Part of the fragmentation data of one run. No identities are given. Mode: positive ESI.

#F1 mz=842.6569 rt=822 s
#1 217.0852 [32]
#2 233.0815 [56]
#3 251.0910 [46]
#4 261.0757 [29]
#5 279.0864 [100]
#6 297.0977 [65]
#7 561.3400 [28]
#8 564.2170 [27]
#9 566.2535 [33]
#10 567.2322 [29]
#11 733.4790 [53]
#12 785.5926 [68]
#13 786.5927 [42]
#14 838.7060 [28]
#15 839.5216 [27]
#16 839.6252 [27]
#17 840.6310 [37]
#18 842.6483 [55]

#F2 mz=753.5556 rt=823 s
#1 122.0963 [3]
#2 146.1194 [8]
#3 193.1779 [2]
#4 353.2662 [3]
#5 423.2740 [9]
#6 432.2340 [2]
#7 493.2048 [2]
#8 497.3475 [3]
#9 709.3782 [5]
#10 710.3883 [3]
#11 711.3776 [2]
#12 749.5239 [3]
#13 749.5743 [2]
#14 750.5121 [5]
#15 751.0573 [2]
#16 751.5688 [5]
#17 751.6857 [2]
#18 753.5499 [100]

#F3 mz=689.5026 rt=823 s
#1 236.1653 [5]
#2 458.7592 [5]
#3 465.2466 [3]
#4 466.2304 [3]
#5 534.3804 [3]
#6 577.3702 [28]
#7 578.3773 [6]
#8 579.3824 [7]
#9 580.3951 [5]
#10 623.5410 [4]
#11 686.3210 [5]
#12 686.5023 [12]
#13 686.5963 [5]
#14 686.6476 [6]
#15 687.4640 [5]
#16 687.5283 [6]
#17 687.6626 [4]
#18 689.4947 [100]

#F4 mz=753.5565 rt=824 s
#1 128.1043 [2]
#2 146.1170 [3]
#3 147.1189 [4]
#4 242.1528 [4]
#5 341.2892 [2]
#6 423.2692 [4]
#7 575.4291 [4]
#8 709.3691 [3]
#9 712.4006 [3]
#10 749.5805 [5]
#11 749.7634 [3]
#12 750.4536 [2]
#13 750.5189 [3]
#14 750.5899 [2]
#15 751.4799 [3]
#16 751.4996 [2]
#17 751.5854 [9]
#18 753.5485 [100]

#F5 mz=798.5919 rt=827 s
#1 331.1567 [8]
#2 491.2650 [6]
#3 497.3098 [8]
#4 519.4239 [5]
#5 686.4634 [19]
#6 687.4561 [17]
#7 744.4870 [8]
#8 794.5443 [5]
#9 795.5366 [13]
#10 795.6669 [6]
#11 796.5250 [12]
#12 796.5788 [8]
#13 798.5858 [100]

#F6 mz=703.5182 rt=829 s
#1 146.1186 [2]
#2 151.1077 [3]
#3 278.2809 [3]
#4 279.0973 [4]
#5 461.2445 [7]
#6 479.2627 [17]
#7 480.2677 [3]
#8 481.2527 [5]
#9 591.3850 [38]
#10 592.3879 [18]
#11 593.4043 [2]
#12 593.4638 [2]
#13 699.5588 [4]
#14 699.6577 [2]
#15 700.6123 [2]
#16 701.4005 [4]
#17 701.5335 [12]
#18 703.5137 [100]

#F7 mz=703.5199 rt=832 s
#1 122.0952 [1]
#2 367.1402 [2]
#3 368.1440 [1]
#4 369.1436 [1]
#5 423.1912 [1]
#6 461.2491 [1]
#7 462.2611 [1]
#8 479.2644 [10]
#9 480.2645 [3]
#10 481.2723 [1]
#11 535.3297 [1]
#12 591.3879 [28]
#13 592.3917 [14]
#14 593.3953 [3]
#15 647.4507 [1]
#16 701.5329 [7]
#17 701.7426 [1]
#18 703.5141 [100]

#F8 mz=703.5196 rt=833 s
#1 181.0490 [1]
#2 286.1461 [1]
#3 322.1618 [1]
#4 349.1320 [1]
#5 367.1400 [1]
#6 405.1992 [1]
#7 406.1816 [1]
#8 461.2501 [2]
#9 462.2604 [1]
#10 479.2639 [8]
#11 480.2656 [2]
#12 518.3256 [1]
#13 535.3234 [2]
#14 591.3887 [28]
#15 592.3907 [11]
#16 593.3986 [3]
#17 701.5333 [5]
#18 703.5139 [100]

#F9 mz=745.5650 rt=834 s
#1 109.0990 [3]
#2 122.0957 [4]
#3 125.1324 [3]
#4 131.1615 [3]
#5 136.1147 [5]
#6 146.1197 [3]
#7 173.0996 [3]
#8 265.1916 [4]
#9 405.2862 [3]
#10 409.1959 [3]
#11 496.4256 [3]
#12 521.3057 [7]
#13 640.5074 [4]
#14 709.3848 [6]
#15 742.7064 [5]
#16 743.3683 [3]
#17 743.5760 [6]
#18 745.5589 [100]

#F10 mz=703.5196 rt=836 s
#1 137.0630 [7]
#2 245.1181 [7]
#3 262.1461 [6]
#4 286.1474 [12]
#5 304.1612 [4]
#6 322.1635 [5]
#7 323.1756 [9]
#8 434.2833 [7]
#9 461.2402 [4]
#10 462.2847 [6]
#11 479.2547 [9]
#12 591.3840 [16]
#13 593.3881 [8]
#14 701.3339 [6]
#15 701.5324 [100]

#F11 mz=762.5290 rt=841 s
#1 100.0764 [5]
#2 102.1246 [7]
#3 439.2002 [17]
#4 440.1947 [5]
#5 495.2668 [73]
#6 496.2683 [21]
#7 497.2685 [6]
#8 551.3257 [38]
#9 552.3319 [19]
#10 553.3298 [9]
#11 607.3948 [17]
#12 608.3959 [10]
#13 663.4516 [100]
#14 664.4550 [46]
#15 665.4623 [20]
#16 666.4678 [10]
#17 725.3806 [6]
#18 760.6498 [5]

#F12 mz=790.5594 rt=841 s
#1 60.9387 [3]
#2 122.0971 [10]
#3 123.0980 [6]
#4 124.0870 [14]
#5 125.0869 [5]
#6 128.1069 [100]
#7 129.1089 [9]
#8 130.1595 [10]
#9 439.1940 [3]
#10 495.2655 [16]
#11 496.2754 [4]
#12 552.3378 [6]
#13 608.3991 [5]
#14 663.4506 [12]
#15 664.4518 [4]
#16 665.4630 [4]
#17 666.4608 [4]
#18 787.5321 [4]

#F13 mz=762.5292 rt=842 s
#1 100.0746 [4]
#2 439.2018 [19]
#3 495.2673 [70]
#4 496.2723 [22]
#5 551.3279 [39]
#6 552.3321 [14]
#7 607.3920 [20]
#8 608.3904 [8]
#9 609.3940 [5]
#10 663.4534 [100]
#11 664.4569 [47]
#12 665.4610 [9]
#13 666.4655 [4]
#14 725.3720 [10]
#15 759.3981 [5]
#16 759.5725 [19]
#17 760.5731 [6]
#18 762.5206 [10]

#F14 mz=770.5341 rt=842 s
#1 93.0557 [8]
#2 108.0810 [100]
#3 109.0781 [22]
#4 110.0894 [5]
#5 111.0908 [5]
#6 330.2455 [5]
#7 495.2636 [5]
#8 497.2808 [6]
#9 551.3374 [5]
#10 552.3246 [9]
#11 663.4473 [6]
#12 664.4668 [18]
#13 665.4582 [6]
#14 725.3757 [6]
#15 726.3799 [8]
#16 727.3683 [20]
#17 728.3748 [12]
#18 766.5113 [5]

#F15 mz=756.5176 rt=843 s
#1 94.0662 [100]
#2 181.0518 [52]
#3 439.2086 [45]
#4 440.2081 [25]
#5 495.2663 [47]
#6 496.2604 [26]
#7 535.3258 [26]
#8 551.3272 [45]
#9 607.3834 [37]
#10 647.4525 [91]
#11 648.4639 [33]
#12 649.4509 [27]
#13 663.4573 [85]
#14 685.4434 [33]
#15 753.4777 [35]
#16 754.5063 [28]
#17 754.5566 [24]
#18 756.5076 [72]

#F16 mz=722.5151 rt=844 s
#1 439.2049 [5]
#2 495.2640 [8]
#3 496.2713 [3]
#4 551.3287 [5]
#5 663.4561 [10]
#6 664.4568 [4]
#7 685.4374 [100]
#8 686.4393 [37]

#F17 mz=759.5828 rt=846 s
#1 94.0616 [1]
#2 207.0598 [1]
#3 405.1953 [1]
#4 423.1967 [3]
#5 439.2042 [1]
#6 495.2671 [4]
#7 517.3129 [1]
#8 535.3240 [11]
#9 536.3274 [6]
#10 551.3254 [5]
#11 552.3357 [2]
#12 607.3898 [2]
#13 647.4489 [27]
#14 648.4525 [8]
#15 649.4490 [4]
#16 663.4589 [4]
#17 664.4579 [2]
#18 759.5741 [100]

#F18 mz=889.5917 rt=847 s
#1 493.2507 [11]
#2 503.2510 [23]
#3 504.2470 [14]
#4 537.2484 [31]
#5 538.2520 [14]
#6 565.2476 [60]
#7 566.2533 [12]
#8 566.2879 [26]
#9 567.2943 [74]
#10 568.2994 [17]
#11 610.2816 [40]
#12 611.2870 [69]
#13 612.2914 [42]
#14 613.2950 [13]
#15 776.5352 [13]
#16 886.7032 [13]
#17 887.6561 [83]
#18 889.5859 [100]

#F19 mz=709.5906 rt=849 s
#1 121.0827 [8]
#2 122.1010 [15]
#3 146.1163 [10]
#4 373.2278 [8]
#5 427.3331 [40]
#6 428.3351 [23]
#7 429.3506 [10]
#8 495.2683 [9]
#9 641.3306 [9]
#10 663.4482 [12]
#11 664.4517 [7]
#12 667.5625 [8]
#13 687.1397 [14]
#14 687.4682 [11]
#15 687.7864 [8]
#16 705.4685 [10]
#17 707.5460 [14]
#18 709.5894 [100]

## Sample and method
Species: Cyanobacteria
Mass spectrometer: maXis
Preparation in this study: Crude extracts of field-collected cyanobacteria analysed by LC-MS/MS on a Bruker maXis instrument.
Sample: material: field-collected marine cyanobacteria crude extract; method: maXis LC-MS/MS
Dataset: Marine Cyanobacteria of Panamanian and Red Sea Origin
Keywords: cyanobacteria
MassIVE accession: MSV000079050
